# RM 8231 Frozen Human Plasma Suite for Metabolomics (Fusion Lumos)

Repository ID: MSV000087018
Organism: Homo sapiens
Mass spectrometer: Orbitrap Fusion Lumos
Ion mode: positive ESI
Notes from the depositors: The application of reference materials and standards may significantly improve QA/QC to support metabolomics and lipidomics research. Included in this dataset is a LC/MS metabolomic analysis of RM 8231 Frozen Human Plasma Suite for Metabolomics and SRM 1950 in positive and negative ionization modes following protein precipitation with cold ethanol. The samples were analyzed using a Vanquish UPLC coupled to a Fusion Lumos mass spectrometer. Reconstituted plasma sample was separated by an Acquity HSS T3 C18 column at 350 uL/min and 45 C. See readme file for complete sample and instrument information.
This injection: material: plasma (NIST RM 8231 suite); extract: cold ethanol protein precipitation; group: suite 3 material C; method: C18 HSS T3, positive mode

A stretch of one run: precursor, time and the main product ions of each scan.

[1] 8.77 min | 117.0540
56.9644:95 70.9799:2 71.0679:1 84.9590:100 91.0535:2 102.9695:12 115.0535:2 117.0565:2

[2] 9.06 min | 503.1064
73.0462:45 91.0567:40 107.9660:16 149.0439:39 150.0449:13 167.0545:88 168.0550:30 239.0940:18 299.0609:84 300.0613:100 344.9758:21 345.9756:35 360.0292:17 416.0366:23

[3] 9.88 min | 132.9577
56.9418:11 68.9816:48 72.9365:6 86.0957:3 86.9920:75 90.9470:4 91.0233:5 91.0535:5 101.0076:3 104.9071:9 105.0025:100 105.0691:9 119.0181:18 123.0130:16

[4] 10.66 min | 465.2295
57.0697:11 107.9659:9 120.0806:10 343.4097:5 465.2292:100

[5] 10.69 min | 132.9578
56.9418:10 68.9816:46 72.9365:6 77.0077:3 86.0958:3 86.9921:79 91.0233:5 91.0536:5 101.0076:4 104.9071:8 105.0026:100 105.0691:10 119.0182:18 123.0131:17

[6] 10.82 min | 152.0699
65.0380:19 79.0535:23 80.0488:26 82.0645:19 87.9552:19 96.0436:19 96.0800:18 101.9492:19 106.0644:39 107.0481:18 110.0593:100 124.0749:30 134.0591:27 152.0701:66

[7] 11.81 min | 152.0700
79.0536:23 80.0488:29 82.0644:14 87.9553:17 96.0437:15 96.0801:21 101.9490:16 106.0644:35 107.0487:18 108.0437:16 110.0592:100 124.0749:42 134.0591:35 152.0702:61

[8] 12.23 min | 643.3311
70.0646:84 72.0803:32 86.0958:100 116.1248:29 124.9671:27 164.9193:43 174.8121:29 248.2977:26 493.4420:29 626.3260:31

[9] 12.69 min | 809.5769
60.0803:4 71.0724:2 86.0957:18 87.0992:5 98.9836:2 104.1063:1 124.9991:10 126.0026:1 127.0034:2 184.0726:100 185.0759:33 186.0771:22 187.0803:2

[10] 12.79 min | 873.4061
56.9645:7 86.0959:15 124.9991:12 179.0004:7 184.0726:100 185.0764:8 197.0112:8 222.9908:31 241.0011:41 309.1370:7 335.1154:33 353.1259:73 483.1301:10 595.2558:6

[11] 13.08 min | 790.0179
60.0803:3 71.0724:1 86.0958:13 87.0991:2 98.9836:1 104.1064:1 124.9991:7 184.0727:100 185.0760:14 186.0771:1

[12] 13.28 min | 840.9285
60.0805:4 86.0957:14 87.0989:2 96.0160:1 104.1063:2 124.9991:9 147.8668:2 184.0727:100 185.0760:21 185.8399:1 186.0768:7 188.7981:1 216.8050:1 285.1786:2

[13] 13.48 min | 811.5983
60.0804:5 69.0695:4 71.0724:5 81.0694:4 83.0849:4 86.0957:39 87.0992:5 124.9989:11 146.9810:41 184.0726:100 185.0758:17 186.0772:14 606.5496:4 628.5332:6

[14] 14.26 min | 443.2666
73.0462:24 91.0567:21 149.0442:10 167.0544:9 225.0421:10 323.2239:7 324.2287:32 324.9875:7 341.2353:29 342.2388:100 359.0278:34 359.2448:8 360.2492:30 398.2654:7

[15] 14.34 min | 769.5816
60.0803:4 71.0723:2 86.0957:20 87.0991:5 98.9834:1 104.1064:2 124.9990:10 126.0021:1 127.0038:1 184.0726:100 185.0759:33 186.0771:24 187.0800:2

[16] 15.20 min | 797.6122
57.0695:1 60.0803:5 69.0693:1 71.0724:3 86.0957:26 87.0991:6 98.9835:2 104.1063:3 124.9991:12 127.0033:2 184.0726:100 185.0759:31 186.0771:22 187.0806:3

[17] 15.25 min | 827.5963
57.0696:1 60.0803:4 69.0695:1 71.0724:2 86.0958:19 87.0988:2 95.0851:1 97.1011:1 104.1063:3 124.9991:8 184.0727:100 185.0762:14 186.0775:3 298.8585:1

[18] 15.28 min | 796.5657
60.0803:4 71.0724:2 86.0958:16 87.0991:3 98.9835:1 104.1063:2 124.9991:9 184.0727:100 185.0760:24 186.0772:9

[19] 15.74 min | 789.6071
60.0803:4 71.0726:2 86.0957:13 87.0991:3 98.9838:1 124.9990:8 127.0036:2 162.9559:1 184.0726:100 185.0759:32 186.0771:22 187.0797:2

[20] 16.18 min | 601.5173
55.0538:27 57.0694:25 67.0536:78 69.0692:42 79.0535:20 81.0691:100 83.0848:42 93.0691:32 95.0847:93 97.1002:27 109.1003:45 121.1001:29 123.1158:27 601.5092:74

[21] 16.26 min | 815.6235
60.0803:3 71.0724:1 86.0958:13 87.0991:3 98.9836:1 104.1062:1 124.9991:8 184.0727:100 185.0760:23 186.0772:11

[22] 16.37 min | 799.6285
60.0803:4 71.0724:2 81.0694:1 86.0958:18 87.0992:4 95.0848:1 98.9837:1 104.1064:3 124.9991:9 146.9810:5 184.0727:100 185.0761:22 186.0772:14 187.0809:2

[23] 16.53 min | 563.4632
57.0694:10 67.0539:7 69.0692:9 71.0852:8 81.0693:7 83.0852:8 85.1006:4 95.0849:11 97.1007:7 109.1006:5 285.2425:6 470.5472:4 559.0190:4 563.4641:100

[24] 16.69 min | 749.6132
60.0803:4 71.0723:2 86.0958:14 87.0991:4 104.1063:2 124.9990:7 127.0033:2 146.9810:3 184.0726:100 185.0759:36 186.0772:28 187.0802:3

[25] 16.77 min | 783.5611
56.0491:1 60.0803:3 71.0725:2 86.0957:16 87.0992:3 98.9838:1 104.1061:2 124.9991:8 146.9810:1 184.0727:100 185.0761:20 186.0771:8

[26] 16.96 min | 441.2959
57.0695:9 86.0959:12 171.2211:5 184.0711:6 315.1557:10 345.2098:19 441.2958:100

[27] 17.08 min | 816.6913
60.0803:4 71.0724:3 86.0957:24 87.0992:4 120.9649:2 124.9991:9 146.9809:17 184.0726:100 185.0759:35 186.0772:27 187.0800:3 307.2995:3 633.5164:3 757.5103:3

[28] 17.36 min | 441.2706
86.0956:9 192.8880:5 198.9670:5 308.6683:6 313.1710:7 315.1553:13 322.1743:100 322.6758:27 331.1793:8 336.1717:27 336.6733:5 339.2195:9 348.3619:7 418.2690:9

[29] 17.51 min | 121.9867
56.9644:2 57.9343:100 58.9421:2 59.9400:5 65.0381:2 66.0414:2 75.9448:2 79.0535:2 80.0488:1 89.9056:4 94.0644:4 95.0484:2 107.0721:1 107.9707:17

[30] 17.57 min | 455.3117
69.0691:5 83.0851:5 136.9308:7 145.8935:4 154.9410:13 172.9513:13 192.9565:5 210.9671:9 228.9789:5 315.1555:5 335.1842:5 335.6839:8 337.2015:10 455.3114:100

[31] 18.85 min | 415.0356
56.9644:2 61.0101:3 73.0461:67 75.0258:2 91.0565:93 295.1940:7 313.2037:34 326.9650:9 331.2141:18 344.9753:100 345.0238:3 362.9887:2 415.0353:22

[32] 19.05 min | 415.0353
61.0098:4 73.0461:65 91.0565:91 149.0429:2 156.1289:2 167.0549:3 295.1942:6 313.2039:28 326.9663:7 331.2143:17 344.9752:100 345.0230:3 415.0359:20

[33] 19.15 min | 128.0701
53.0382:8 54.0335:6 55.0175:6 55.0538:24 56.0491:6 57.0443:11 67.0411:13 70.0646:100 80.0488:10 82.0645:89 86.0593:6 100.0750:76 110.0592:12 128.0701:46

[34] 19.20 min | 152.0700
55.9340:29 79.0536:37 80.0488:38 82.0644:20 96.0437:30 96.0799:21 106.0644:46 107.0484:19 108.0437:25 110.0593:100 124.0383:16 124.0749:45 134.0592:37 152.0703:70

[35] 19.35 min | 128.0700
53.0382:9 54.0335:7 55.0539:28 57.0443:11 67.0412:15 68.0490:6 70.0646:100 80.0489:10 82.0645:93 83.0723:6 86.0594:6 100.0750:71 110.0593:14 128.0701:51

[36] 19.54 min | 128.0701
53.0382:8 54.0334:8 55.0174:6 55.0538:27 57.0443:11 67.0411:14 68.0490:6 70.0646:100 80.0488:11 82.0645:91 86.0594:7 100.0749:76 110.0592:13 128.0701:48

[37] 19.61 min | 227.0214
55.0537:31 56.9643:18 57.0695:23 69.0693:22 79.0537:18 81.0694:22 83.0850:18 84.9592:22 93.0694:19 97.1002:16 209.0105:15 210.9903:24 211.0089:22 227.0202:100

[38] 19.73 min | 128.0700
53.0382:8 54.0335:6 55.0175:6 55.0538:27 57.0443:10 67.0411:14 68.0490:6 70.0646:100 80.0488:10 82.0645:92 86.0594:6 100.0750:75 110.0593:12 128.0701:49

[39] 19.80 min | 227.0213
55.0537:40 56.9644:22 57.0693:39 67.0537:18 69.0693:37 79.0536:20 81.0692:25 83.0848:20 84.9588:32 97.1003:17 209.0096:18 210.9893:31 211.0086:21 227.0201:100

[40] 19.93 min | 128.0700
53.0382:9 54.0335:8 55.0175:6 55.0539:24 57.0443:11 67.0412:14 68.0490:6 70.0646:100 80.0489:9 82.0645:91 83.0723:6 100.0750:75 110.0593:12 128.0701:45

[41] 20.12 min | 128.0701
53.0382:8 54.0334:7 55.0174:6 55.0538:27 57.0443:11 65.0380:6 67.0411:14 68.0489:6 70.0646:100 80.0488:10 82.0644:95 100.0749:78 110.0592:14 128.0701:51

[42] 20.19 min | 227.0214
55.0538:33 56.9644:12 57.0694:23 67.0537:18 69.0693:29 81.0691:20 83.0849:19 84.9594:17 97.1001:14 143.0849:12 171.1163:12 209.0111:21 210.9899:25 227.0201:100

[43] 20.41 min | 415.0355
61.0100:4 69.9222:2 73.0461:65 75.0255:2 82.0906:2 91.0566:100 167.0538:2 295.1941:4 313.2037:20 326.9661:6 331.2140:9 344.9753:91 345.0245:3 415.0357:20

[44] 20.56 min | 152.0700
55.9340:23 65.0382:17 79.0536:45 80.0488:45 82.0644:24 96.0437:22 96.0800:28 106.0643:54 107.0483:20 108.0435:27 110.0592:100 124.0748:52 134.0593:46 152.0701:77

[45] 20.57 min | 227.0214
55.0538:27 56.9644:16 57.0694:25 67.0539:20 69.0692:27 81.0692:16 83.0849:15 93.0692:17 97.1004:16 166.9449:22 209.0101:17 210.9901:27 211.0096:19 227.0203:100

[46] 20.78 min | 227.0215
55.0538:34 56.9645:21 57.0694:28 67.0538:17 69.0693:25 81.0694:20 83.0850:25 84.9590:17 166.9449:31 184.9555:17 209.0111:24 210.9898:27 211.0100:24 227.0204:100

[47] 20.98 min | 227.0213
55.0538:32 56.9645:21 57.0695:25 69.0693:29 79.0537:17 83.0848:20 84.9590:19 95.0851:19 166.9445:36 184.9545:18 194.9396:20 209.0108:17 210.9902:32 227.0202:100

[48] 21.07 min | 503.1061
73.0464:26 91.0569:30 149.0443:32 167.0548:65 221.0842:4 239.0943:18 264.2679:4 281.0504:12 283.0293:7 299.0607:100 326.9676:3 344.9753:29 359.0271:13 415.0353:17

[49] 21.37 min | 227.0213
55.0537:24 56.9644:17 57.0693:27 67.0536:17 69.0693:29 84.9590:17 93.0695:14 95.0849:14 166.9446:26 184.9551:13 209.0110:13 210.9894:29 211.0097:16 227.0202:100

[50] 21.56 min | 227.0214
55.0538:26 56.9643:15 57.0694:27 67.0537:18 69.0694:19 79.0536:15 81.0693:16 84.9593:20 95.0849:17 166.9453:19 194.9405:17 209.0108:14 210.9898:26 227.0205:100

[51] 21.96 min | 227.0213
55.0537:32 57.0697:17 67.0537:18 69.0692:27 81.0693:18 84.9593:18 97.1003:17 107.0847:17 125.0955:17 166.9445:30 209.0104:24 210.9893:30 211.0096:18 227.0206:100
